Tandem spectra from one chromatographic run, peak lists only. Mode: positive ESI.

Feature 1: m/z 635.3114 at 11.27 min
#mass/charge | Abund
87.0430 | 27
161.1331 | 28
184.1101 | 37
192.0768 | 27
226.0486 | 33
251.0700 | 28
252.1260 | 27
252.1720 | 278
254.1776 | 44
259.0924 | 37
259.1681 | 27
280.0634 | 105
309.2191 | 34
310.1062 | 273
311.1109 | 69
322.0663 | 32
323.0104 | 31
329.1436 | 40
338.1021 | 634
339.1081 | 120
340.1237 | 60
341.1242 | 33
390.1369 | 63
426.2890 | 27
505.2079 | 42
521.2001 | 46
558.8384 | 31
573.6850 | 32
587.2625 | 109
589.2701 | 525
590.1819 | 28
590.2690 | 189
591.2728 | 30
617.5017 | 28
633.3075 | 72
635.3106 | 1000

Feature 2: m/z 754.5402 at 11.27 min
#mass/charge | Abund
89.0587 | 9
171.1736 | 11
184.0537 | 7
184.0730 | 18
186.0026 | 7
225.1259 | 10
282.0564 | 8
283.7356 | 10
320.2600 | 7
331.2218 | 9
333.1435 | 16
354.2214 | 7
356.1476 | 7
362.6852 | 7
373.0255 | 8
414.0518 | 9
425.4935 | 8
483.7106 | 7
495.4095 | 9
501.3164 | 9
587.6475 | 10
593.4877 | 10
611.4558 | 12
628.5082 | 8
653.4843 | 7
660.6276 | 8
662.1877 | 8
665.6143 | 7
671.0337 | 7
695.6257 | 8
696.3405 | 9
698.4481 | 7
751.4132 | 8
751.5342 | 38
752.5515 | 9
754.5433 | 1000

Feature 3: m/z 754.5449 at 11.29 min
#mass/charge | Abund
163.1478 | 6
165.0902 | 6
184.0720 | 9
203.0531 | 5
227.0783 | 6
232.1427 | 6
235.1694 | 8
236.1790 | 9
243.0502 | 6
250.1399 | 7
277.1919 | 6
288.1383 | 8
333.1357 | 7
335.1466 | 12
337.1314 | 6
400.8116 | 6
424.2273 | 7
501.3217 | 9
525.2853 | 6
565.0642 | 8
575.4815 | 6
611.4821 | 5
626.9075 | 6
627.4606 | 8
628.9644 | 7
639.3566 | 8
644.0476 | 7
670.5219 | 6
698.0831 | 6
702.6680 | 6
711.3082 | 7
751.5428 | 12
752.3957 | 7
752.4603 | 6
754.5462 | 1000

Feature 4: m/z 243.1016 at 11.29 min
#mass/charge | Abund
112.0678 | 181
115.0519 | 84
116.9703 | 78
131.0478 | 121
132.9674 | 199
155.0893 | 121
159.0063 | 90
159.0519 | 229
159.1610 | 163
160.0775 | 66
161.0631 | 96
173.0566 | 241
187.0368 | 108
189.0511 | 657
190.0580 | 211
192.9047 | 133
199.0384 | 121
201.0548 | 102
202.8947 | 84
203.0775 | 157
210.8801 | 151
220.8982 | 163
225.1354 | 102
230.8760 | 157
243.1053 | 1000

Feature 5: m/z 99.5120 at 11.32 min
#mass/charge | Abund
88.0063 | 403
97.0092 | 891
97.4777 | 294
97.8202 | 85
98.0053 | 209
99.5117 | 1000

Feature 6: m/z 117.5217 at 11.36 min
#mass/charge | Abund
94.9427 | 916
103.9320 | 1000

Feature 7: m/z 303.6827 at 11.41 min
#mass/charge | Abund
88.9825 | 124
111.1151 | 111
116.9680 | 323
119.0854 | 124
137.1341 | 101
139.9326 | 157
139.9877 | 1000
141.9836 | 364
143.0843 | 115
143.9758 | 115
145.0995 | 147
162.9032 | 184
170.1066 | 115
171.1192 | 143
171.9808 | 134
188.1136 | 129
206.1299 | 147
217.1332 | 166
219.0470 | 106
240.1855 | 129
241.1589 | 106
245.1579 | 138
257.0317 | 143
262.0428 | 106
262.8955 | 97
263.0194 | 120
268.0543 | 138
270.1581 | 97
270.1881 | 97
282.1620 | 106
285.1880 | 226
287.1995 | 175
291.1799 | 115
295.1975 | 138
296.1935 | 129
301.2193 | 124

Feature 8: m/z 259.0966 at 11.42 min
#mass/charge | Abund
117.9604 | 44
141.9786 | 26
158.0231 | 30
159.0459 | 70
166.1654 | 60
171.0852 | 66
187.0318 | 36
188.0713 | 40
189.0594 | 74
190.0597 | 48
202.0836 | 76
202.9935 | 38
205.0532 | 48
212.8800 | 36
213.0615 | 66
215.0362 | 60
217.0882 | 44
218.8851 | 56
222.9707 | 56
226.0513 | 54
227.0680 | 68
229.0508 | 159
230.0645 | 42
234.8987 | 64
235.8967 | 64
243.0565 | 54
243.1144 | 42
243.8998 | 80
249.1086 | 36
253.8728 | 44
259.0980 | 1000

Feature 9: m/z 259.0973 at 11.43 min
#mass/charge | Abund
80.9425 | 59
172.0747 | 76
174.0063 | 51
174.0278 | 85
177.0521 | 65
189.0487 | 201
198.0628 | 59
202.0846 | 62
203.0652 | 59
203.1378 | 73
205.0485 | 220
212.8847 | 104
213.0495 | 79
215.0710 | 40
217.0460 | 90
217.9286 | 59
226.0755 | 90
227.0724 | 62
228.9934 | 102
229.0529 | 62
229.0836 | 48
231.0737 | 133
234.9370 | 65
237.9335 | 62
243.0777 | 90
243.8816 | 59
251.9078 | 42
253.9091 | 31
256.8840 | 56
257.2693 | 54
259.0974 | 1000

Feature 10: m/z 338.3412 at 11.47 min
#mass/charge | Abund
81.0694 | 47
83.0807 | 103
97.0983 | 91
114.0806 | 150
121.0958 | 95
123.1152 | 95
125.1334 | 99
128.1063 | 123
139.1121 | 87
149.1313 | 79
153.1271 | 75
175.1354 | 71
211.2084 | 87
211.9964 | 123
220.9850 | 103
222.0905 | 87
233.2283 | 75
234.8961 | 67
240.2376 | 99
245.2325 | 71
278.0574 | 63
278.8990 | 91
279.3025 | 71
293.1564 | 111
308.9220 | 162
312.8408 | 87
320.3302 | 75
321.3126 | 142
332.9509 | 59
336.1945 | 59
338.3433 | 1000

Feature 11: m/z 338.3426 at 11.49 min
#mass/charge | Abund
81.0703 | 97
85.0949 | 82
97.0652 | 128
111.0824 | 117
125.0968 | 70
126.1245 | 89
128.1065 | 128
149.1313 | 93
156.1398 | 109
164.8557 | 54
170.1478 | 89
179.1773 | 89
216.9935 | 74
228.0795 | 93
229.0235 | 109
254.0436 | 54
271.1502 | 82
277.1374 | 113
277.2938 | 70
299.8861 | 70
302.2993 | 82
306.8686 | 58
321.3086 | 163
338.3397 | 1000

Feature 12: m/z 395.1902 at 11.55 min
#mass/charge | Abund
84.0872 | 65
97.0971 | 64
108.0852 | 42
115.9636 | 55
121.0293 | 57
131.0487 | 50
134.0592 | 637
135.0583 | 67
143.0537 | 48
152.0648 | 71
161.1304 | 48
163.1496 | 71
166.0445 | 44
175.0360 | 127
187.0316 | 104
187.0766 | 67
192.0848 | 110
203.0285 | 65
203.0692 | 1000
204.0733 | 124
216.1069 | 73
217.0856 | 48
218.1142 | 260
219.1216 | 55
245.0780 | 147
263.1413 | 44
273.1546 | 363
328.1902 | 57
333.8180 | 58
376.7587 | 71
383.1600 | 184
384.1557 | 46
393.2124 | 157
393.2862 | 64
393.3580 | 90
395.1895 | 57

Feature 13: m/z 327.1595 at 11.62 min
#mass/charge | Abund
110.9600 | 127
141.9881 | 368
160.0465 | 175
183.0656 | 123
213.0514 | 292
217.0511 | 156
217.8807 | 132
227.0690 | 236
229.8935 | 175
230.8511 | 127
233.8969 | 198
239.0720 | 382
240.0701 | 127
251.1808 | 132
253.0480 | 127
261.8979 | 184
263.8880 | 297
271.0431 | 179
271.0740 | 132
272.0965 | 175
279.9050 | 264
280.0675 | 146
280.9035 | 170
281.0769 | 141
282.0856 | 132
284.2908 | 297
285.1103 | 170
285.3011 | 127
293.1834 | 1000
293.6855 | 425
294.1720 | 274
295.1635 | 212
296.1839 | 208
301.2237 | 165
302.9213 | 316
327.1600 | 816

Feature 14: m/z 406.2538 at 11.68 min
#mass/charge | Abund
85.0297 | 159
86.0326 | 74
91.0358 | 74
127.0372 | 274
133.1027 | 81
142.0133 | 125
144.9824 | 86
145.0483 | 235
149.1403 | 96
155.9991 | 125
160.9745 | 123
164.9659 | 81
168.0061 | 98
171.0315 | 93
189.9971 | 74
197.0446 | 78
215.0230 | 86
236.9939 | 103
270.0544 | 78
282.0583 | 76
290.0509 | 81
294.3424 | 96
384.2458 | 252
384.7501 | 100
385.7404 | 1000
385.8699 | 78
386.2397 | 490
386.7362 | 488
387.1803 | 86
387.2406 | 125
394.2170 | 86
394.7427 | 708
395.2467 | 907
395.7489 | 463
396.7452 | 88
406.2554 | 179

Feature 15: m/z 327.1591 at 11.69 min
#mass/charge | Abund
80.9466 | 67
145.0989 | 65
146.0491 | 65
193.8633 | 56
200.1927 | 73
203.0368 | 111
210.0643 | 70
211.1087 | 65
213.0559 | 79
213.0836 | 59
215.8562 | 73
230.8698 | 73
233.8987 | 123
239.0087 | 67
239.0673 | 152
242.1419 | 126
253.0836 | 62
259.0939 | 85
261.8953 | 364
262.8991 | 59
263.8920 | 76
271.0978 | 138
279.0949 | 65
279.9031 | 123
280.9014 | 109
281.1100 | 73
281.8940 | 109
284.2791 | 62
285.1117 | 82
297.1066 | 85
298.1113 | 106
301.0493 | 59
311.1360 | 70
312.3265 | 65
325.1779 | 73
327.1553 | 1000

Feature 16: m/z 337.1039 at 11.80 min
#mass/charge | Abund
83.0845 | 92
98.0923 | 104
101.0596 | 121
107.0888 | 129
133.9736 | 104
137.1310 | 75
149.1212 | 133
179.0626 | 121
197.0423 | 88
216.0205 | 67
244.1473 | 54
262.8337 | 79
267.0527 | 62
270.8559 | 67
294.9104 | 133
313.8754 | 58
328.0421 | 92
330.8856 | 108
337.1034 | 1000

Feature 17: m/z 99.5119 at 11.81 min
#mass/charge | Abund
97.0084 | 1000
98.0060 | 431

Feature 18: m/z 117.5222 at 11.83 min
#mass/charge | Abund
80.9004 | 1000
94.9438 | 607
95.9456 | 965

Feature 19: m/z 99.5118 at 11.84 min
#mass/charge | Abund
78.9965 | 239
88.0046 | 256
92.9492 | 214
97.0100 | 1000
97.0348 | 111
97.1093 | 171
98.0015 | 197

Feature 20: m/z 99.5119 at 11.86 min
#mass/charge | Abund
82.0280 | 150
88.0025 | 737
97.0084 | 1000
99.5117 | 797

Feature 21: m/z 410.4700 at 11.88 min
#mass/charge | Abund
97.0648 | 39
111.0765 | 22
122.0274 | 34
147.1230 | 23
149.0924 | 36
158.1876 | 23
189.0033 | 32
218.9605 | 37
232.0742 | 25
236.0525 | 34
240.8887 | 23
278.8994 | 25
297.2795 | 18
304.8593 | 29
309.0619 | 30
388.7962 | 22
389.9903 | 46
393.3601 | 32
407.7478 | 39
408.2789 | 30
410.4700 | 1000

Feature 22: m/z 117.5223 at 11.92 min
#mass/charge | Abund
77.9309 | 952
112.9550 | 1000

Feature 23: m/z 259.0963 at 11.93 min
#mass/charge | Abund
90.9740 | 49
122.0730 | 83
131.0640 | 57
159.0462 | 49
161.0540 | 44
171.0800 | 65
178.0283 | 54
189.0541 | 114
202.0844 | 47
203.0667 | 44
205.0503 | 47
206.0529 | 41
216.0752 | 44
217.0455 | 44
217.0921 | 114
224.8748 | 31
227.0659 | 207
229.0489 | 197
231.0688 | 52
240.8778 | 65
243.0645 | 184
252.9162 | 98
253.9194 | 62
259.0935 | 1000

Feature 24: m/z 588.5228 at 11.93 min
#mass/charge | Abund
90.0530 | 43
95.0840 | 53
107.0866 | 44
121.0998 | 46
206.1412 | 30
252.2367 | 26
252.2746 | 42
253.1940 | 30
254.2776 | 34
262.0462 | 26
264.2670 | 155
265.2541 | 53
270.2359 | 26
282.2751 | 237
283.2784 | 70
288.2599 | 27
300.2962 | 72
301.3000 | 113
316.2685 | 30
318.3033 | 52
330.2639 | 52
344.8144 | 29
360.2974 | 39
389.2639 | 38
419.2306 | 42
421.3686 | 33
440.1842 | 36
512.7055 | 29
533.3900 | 34
552.4996 | 127
553.4764 | 29
553.5140 | 27
570.5020 | 464
571.5091 | 190
586.6612 | 29
588.5214 | 1000

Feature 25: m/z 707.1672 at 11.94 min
#mass/charge | Abund
87.0454 | 16
175.1304 | 21
184.8820 | 16
196.1544 | 14
220.1205 | 16
223.0650 | 24
226.0469 | 16
276.2657 | 32
281.1685 | 16
285.0125 | 20
286.0163 | 25
297.0685 | 13
299.0575 | 20
299.0854 | 15
300.0529 | 14
301.0610 | 15
355.0727 | 16
356.0658 | 13
357.0615 | 33
359.0185 | 14
359.0636 | 15
361.0183 | 21
371.1021 | 42
371.1390 | 14
373.0957 | 32
411.0633 | 13
431.0892 | 23
445.1130 | 18
446.1123 | 20
447.1026 | 18
447.1287 | 20
448.1218 | 21
664.9359 | 13
691.5552 | 13
696.4102 | 13
707.1705 | 1000

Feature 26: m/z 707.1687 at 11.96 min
#mass/charge | Abund
85.0985 | 37
121.1057 | 43
127.1098 | 39
159.1085 | 56
184.9811 | 44
199.1475 | 53
203.1782 | 46
223.0628 | 77
231.1051 | 48
276.2695 | 65
277.2735 | 43
278.2878 | 68
299.0569 | 61
300.0612 | 72
301.0549 | 58
314.1479 | 46
350.6750 | 43
351.1254 | 46
355.0665 | 61
357.9622 | 46
359.0158 | 48
373.0920 | 61
386.7614 | 44
437.3867 | 43
446.0938 | 39
447.1144 | 39
467.3880 | 53
484.3937 | 37
490.7733 | 41
504.8323 | 39
546.4493 | 53
566.5119 | 41
602.0287 | 44
669.0292 | 39
671.6909 | 44
707.1672 | 1000

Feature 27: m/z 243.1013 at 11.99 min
#mass/charge | Abund
115.0596 | 161
131.0494 | 255
147.0372 | 180
156.0910 | 124
159.0404 | 87
159.0902 | 199
161.0570 | 161
162.9021 | 118
165.0685 | 174
173.0567 | 174
184.8994 | 205
185.0957 | 161
189.0554 | 1000
199.0437 | 236
200.2269 | 180
201.0584 | 230
212.0776 | 81
219.0272 | 199
226.2122 | 205
226.9260 | 161
227.0483 | 168
228.1359 | 149
235.8974 | 87

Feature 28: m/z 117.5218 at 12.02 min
#mass/charge | Abund
77.9409 | 850
94.9415 | 1000
110.9583 | 1000

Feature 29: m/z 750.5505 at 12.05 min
#mass/charge | Abund
101.0589 | 8
136.1142 | 9
148.9937 | 13
159.1192 | 9
195.0840 | 9
203.0549 | 11
224.9560 | 8
284.1021 | 9
311.1095 | 8
322.2617 | 11
335.2897 | 7
336.9716 | 10
380.1509 | 8
383.1967 | 9
383.2473 | 9
427.3408 | 8
466.3552 | 8
495.6830 | 9
496.3280 | 25
498.2985 | 9
498.3314 | 8
525.2285 | 8
575.5120 | 15
576.4774 | 9
577.5128 | 9
586.5322 | 7
587.4565 | 9
599.5000 | 8
656.5056 | 11
746.7863 | 9
747.4968 | 40
748.0884 | 8
748.4682 | 15
750.5505 | 1000

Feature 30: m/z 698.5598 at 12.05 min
#mass/charge | Abund
85.0282 | 25
127.0367 | 46
137.1317 | 27
149.1326 | 29
183.0423 | 63
200.1190 | 25
245.2265 | 31
250.2546 | 67
256.2614 | 43
261.2161 | 31
262.2518 | 1000
263.2265 | 27
263.2581 | 214
280.2625 | 185
281.2669 | 66
322.3293 | 25
355.2428 | 26
429.3914 | 26
488.4864 | 78
500.4903 | 36
501.4829 | 41
518.4888 | 429
519.4930 | 185
520.5001 | 32
536.4958 | 134
537.5045 | 37
573.4885 | 368
574.4899 | 73
575.5010 | 123
678.9378 | 41
680.4422 | 27
680.5472 | 497
681.5451 | 315
682.5492 | 82
695.4672 | 28
698.5599 | 58

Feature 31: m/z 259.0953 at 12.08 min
#mass/charge | Abund
90.9758 | 60
115.0548 | 87
128.0644 | 54
172.0800 | 60
189.0532 | 125
191.8799 | 66
201.0540 | 110
202.0578 | 164
202.9789 | 66
204.0758 | 72
205.0387 | 60
216.1428 | 33
217.0535 | 188
217.0873 | 158
217.8774 | 78
218.1049 | 33
228.8929 | 45
229.0534 | 164
231.0602 | 45
240.2687 | 90
243.0680 | 155
246.0342 | 39
254.9187 | 60
257.1485 | 42
257.2704 | 75
259.0932 | 1000

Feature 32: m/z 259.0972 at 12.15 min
#mass/charge | Abund
81.0672 | 97
82.0696 | 97
90.9785 | 74
115.9633 | 55
135.1287 | 161
141.0707 | 111
149.0598 | 69
161.0579 | 88
172.0733 | 65
178.0629 | 83
187.0325 | 55
189.0565 | 249
202.0923 | 111
205.0472 | 161
206.0560 | 101
217.0456 | 244
221.1882 | 74
227.0639 | 97
229.0227 | 129
229.0540 | 235
230.0541 | 65
231.0446 | 138
240.1408 | 106
243.0505 | 111
243.0744 | 74
243.8872 | 152
244.0719 | 51
244.1031 | 92
253.8706 | 171
259.0952 | 1000

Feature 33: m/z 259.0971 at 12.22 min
#mass/charge | Abund
90.9749 | 219
117.9587 | 75
131.0483 | 92
143.0831 | 116
179.0364 | 120
200.0797 | 92
201.0566 | 161
202.0274 | 96
203.0725 | 113
204.0750 | 86
215.0332 | 106
228.9727 | 38
229.0017 | 62
229.0457 | 216
230.0587 | 58
231.1012 | 68
235.9249 | 48
243.0644 | 82
253.9000 | 48
255.0299 | 68
257.2592 | 72
259.0959 | 1000

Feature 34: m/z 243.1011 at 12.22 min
#mass/charge | Abund
115.0541 | 147
125.9814 | 200
141.0668 | 153
155.0618 | 100
157.1032 | 200
175.9708 | 93
177.9809 | 167
184.0871 | 127
184.8888 | 193
187.0370 | 127
187.1466 | 167
189.0256 | 147
189.0536 | 367
189.0790 | 193
189.0998 | 133
202.0586 | 360
212.1091 | 133
213.0551 | 187
215.0680 | 320
218.0357 | 153
230.8890 | 180
238.8702 | 120
238.9246 | 180
243.0986 | 1000

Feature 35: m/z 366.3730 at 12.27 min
#mass/charge | Abund
82.0724 | 55
82.9448 | 78
86.0618 | 105
100.0760 | 51
111.1174 | 88
123.1142 | 114
128.1117 | 38
135.1164 | 53
149.1212 | 34
166.9976 | 48
170.1819 | 53
184.1641 | 84
191.1809 | 74
194.1130 | 23
213.0515 | 55
226.2209 | 88
254.2323 | 46
275.1404 | 63
275.2766 | 55
278.2744 | 67
298.8590 | 38
300.8912 | 36
302.1847 | 27
310.8471 | 53
311.3089 | 46
320.8510 | 38
332.3318 | 32
341.8964 | 42
347.1210 | 34
349.3418 | 124
350.8286 | 27
351.3511 | 74
353.7271 | 38
358.8232 | 36
364.2560 | 29
366.3678 | 1000

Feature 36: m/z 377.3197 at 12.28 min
#mass/charge | Abund
78.0916 | 40
83.0846 | 108
119.0857 | 35
121.1037 | 37
123.1180 | 38
125.1307 | 166
129.0605 | 40
132.0822 | 35
137.0961 | 43
142.0773 | 32
157.1035 | 224
159.1085 | 34
181.0470 | 32
183.0406 | 41
183.1154 | 124
190.8994 | 40
191.0173 | 32
200.9432 | 34
211.1493 | 115
223.1460 | 43
237.1627 | 71
243.9369 | 32
251.1799 | 163
252.1834 | 41
253.1946 | 129
259.0890 | 46
264.8654 | 32
269.2298 | 69
279.2151 | 34
285.6914 | 38
293.2368 | 60
328.8020 | 60
331.7452 | 58
370.7844 | 34
371.8060 | 35
377.3219 | 1000

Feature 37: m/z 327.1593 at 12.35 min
#mass/charge | Abund
90.9755 | 101
133.1026 | 89
157.0690 | 117
158.9684 | 97
183.0821 | 89
186.1102 | 109
192.8439 | 105
205.8948 | 121
212.8872 | 125
215.8834 | 93
217.9090 | 161
218.9105 | 125
227.0645 | 165
227.1042 | 125
228.0294 | 89
233.8958 | 165
239.0659 | 85
243.1075 | 137
243.8884 | 141
251.9038 | 302
257.8843 | 85
258.9567 | 85
261.8546 | 105
261.8947 | 512
262.8929 | 97
263.8871 | 314
271.1008 | 339
279.9070 | 85
281.8995 | 218
282.8980 | 85
284.9086 | 101
285.1135 | 117
286.3081 | 133
311.1271 | 133
325.2243 | 149
327.1612 | 1000

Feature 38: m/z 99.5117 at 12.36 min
#mass/charge | Abund
88.0020 | 125
96.9769 | 125
97.0090 | 1000

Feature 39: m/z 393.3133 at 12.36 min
#mass/charge | Abund
82.9423 | 34
90.9760 | 33
141.1635 | 33
158.9646 | 40
159.0834 | 33
161.1329 | 33
163.1127 | 54
166.1551 | 40
171.1154 | 34
173.0874 | 48
177.1284 | 40
183.1133 | 67
193.1026 | 34
196.1115 | 27
205.0845 | 42
209.1277 | 36
211.1661 | 60
214.1330 | 40
215.1190 | 27
220.1141 | 31
225.1485 | 30
227.1280 | 37
230.9552 | 37
240.1513 | 40
241.1609 | 31
253.1621 | 28
267.1729 | 30
268.1795 | 329
269.1927 | 77
270.8672 | 28
304.2133 | 28
331.8201 | 33
334.0977 | 43
346.7701 | 42
372.2113 | 36
393.3148 | 1000

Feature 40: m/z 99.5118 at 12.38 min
#mass/charge | Abund
88.0027 | 1000
97.0027 | 965
98.0039 | 517

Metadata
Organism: Citrus sinensis
Mass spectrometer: maXis 4G
Preparation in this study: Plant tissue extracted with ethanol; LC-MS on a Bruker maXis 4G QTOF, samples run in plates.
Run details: strain: Ruby Red; genotype: rootstock: 897 (Cleo x Flying Dragon Trifoliate); hlb disease rating: 2.5; material: Roots; health: Survivor
Project: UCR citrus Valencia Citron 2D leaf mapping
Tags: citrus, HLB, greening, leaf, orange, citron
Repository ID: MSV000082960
